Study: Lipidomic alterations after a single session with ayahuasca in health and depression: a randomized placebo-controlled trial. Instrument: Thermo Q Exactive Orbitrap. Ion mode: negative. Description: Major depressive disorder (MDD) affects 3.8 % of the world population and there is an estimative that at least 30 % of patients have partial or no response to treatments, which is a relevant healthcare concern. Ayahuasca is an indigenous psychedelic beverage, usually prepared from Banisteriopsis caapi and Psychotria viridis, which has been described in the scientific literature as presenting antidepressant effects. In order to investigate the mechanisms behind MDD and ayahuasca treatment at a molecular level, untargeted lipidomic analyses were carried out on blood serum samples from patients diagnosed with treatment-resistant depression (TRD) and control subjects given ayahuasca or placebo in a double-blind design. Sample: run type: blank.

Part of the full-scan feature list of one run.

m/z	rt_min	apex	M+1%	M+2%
369.1684	12.00	2.6e5	-	-
261.1344	12.01	3.8e5	-	-
461.2758	12.01	3.4e5	-	-
253.1435	12.01	3.2e5	-	-
347.2075	12.01	2.8e5	-	-
341.3060	12.01	2.7e5	-	-
355.2125	12.01	2.4e5	-	-
365.2361	12.01	2.2e5	-	-
359.2440	12.02	4.1e5	-	-
355.2854	12.02	3.9e5	-	-
301.2021	12.02	3.9e5	-	-
257.2395	12.02	3.6e5	-	-
325.2008	12.02	3.3e5	-	-
351.2518	12.02	2.6e5	-	-
408.1897	12.04	4.1e5	-	-
457.2808	12.04	4.0e5	-	-
375.2388	12.04	3.9e5	-	-
343.2124	12.04	3.7e5	-	-
509.3527	12.04	3.6e5	-	-
401.2543	12.04	3.6e5	-	-
517.3013	12.04	3.4e5	-	-
445.2077	12.04	3.2e5	-	-
415.2704	12.04	2.8e5	-	-
167.0713	12.04	2.0e5	-	-
419.2284	12.05	4.2e5	-	-
285.1708	12.05	3.8e5	-	-
457.2449	12.05	3.4e5	-	-
495.2244	12.05	3.1e5	-	-
284.9906	12.05	2.8e5	-	-
213.0768	12.05	2.7e5	-	-
169.0506	12.05	2.4e5	-	-
118.9182	12.05	2.3e5	-	-
287.0446	12.05	2.2e5	-	-
353.3061	12.06	4.3e5	-	-
215.1652	12.06	4.0e5	-	-
427.3064	12.06	3.4e5	-	-
139.0764	12.06	3.4e5	-	-
383.3167	12.06	3.1e5	-	-
392.1560	12.06	2.3e5	-	-
515.2844	12.06	2.3e5	-	-
493.4262	12.06	2.1e5	-	-
155.1077	12.07	4.4e5	-	-
433.2443	12.07	4.3e5	-	-
153.0921	12.07	3.4e5	-	-
296.0655	12.09	4.4e5	-	-
338.2395	12.09	3.7e5	-	-
297.2072	12.09	2.6e5	-	-
575.3429	12.09	2.5e5	-	-
517.2649	12.09	2.4e5	-	-
283.1552	12.10	4.1e5	-	-
399.2025	12.10	3.9e5	-	-
385.2232	12.10	3.3e5	-	-
591.5722	12.10	3.1e5	-	-
320.1098	12.10	2.9e5	-	-
425.3638	12.10	2.3e5	-	-
297.1705	12.10	2.3e5	-	-
405.2130	12.11	4.0e5	-	-
475.1747	12.11	3.4e5	-	-
269.1396	12.11	3.2e5	-	-
325.1420	12.11	2.7e5	-	-
353.3423	12.11	2.0e5	-	-
385.1874	12.12	3.8e5	-	-
269.1761	12.12	3.6e5	-	-
379.1977	12.12	3.5e5	-	-
509.2522	12.12	2.8e5	-	-
211.0976	12.12	2.7e5	-	-
471.2596	12.12	2.6e5	-	-
231.1237	12.12	2.6e5	-	-
214.1086	12.12	2.4e5	-	-
287.9944	12.12	2.4e5	-	-
276.9589	12.12	2.4e5	-	-
387.2753	12.12	2.3e5	-	-
126.9050	12.12	2.2e5	-	-
591.2792	12.12	2.1e5	-	-
387.1662	12.13	4.4e5	-	-
503.2862	12.13	4.4e5	-	-
345.1918	12.13	4.2e5	-	-
561.3266	12.13	4.1e5	-	-
216.9920	12.13	3.5e5	-	-
198.1136	12.13	3.4e5	-	-
397.3321	12.13	3.4e5	-	-
369.1917	12.13	3.3e5	-	-
295.0954	12.13	3.2e5	-	-
283.2281	12.13	3.1e5	-	-
387.2388	12.13	2.8e5	-	-
329.1970	12.13	2.8e5	-	-
459.2238	12.13	2.8e5	-	-
501.3067	12.13	2.6e5	-	-
422.2048	12.13	2.6e5	-	-
317.1241	12.13	2.5e5	-	-
291.1451	12.13	2.4e5	-	-
353.0137	12.13	2.3e5	-	-
277.1294	12.13	2.3e5	-	-
465.4677	12.13	2.3e5	-	-
343.2484	12.13	2.2e5	-	-
425.3274	12.14	4.3e5	-	-
429.2128	12.14	4.2e5	-	-
245.1394	12.14	3.9e5	-	-
327.2177	12.14	3.5e5	-	-
309.2051	12.14	3.5e5	-	-
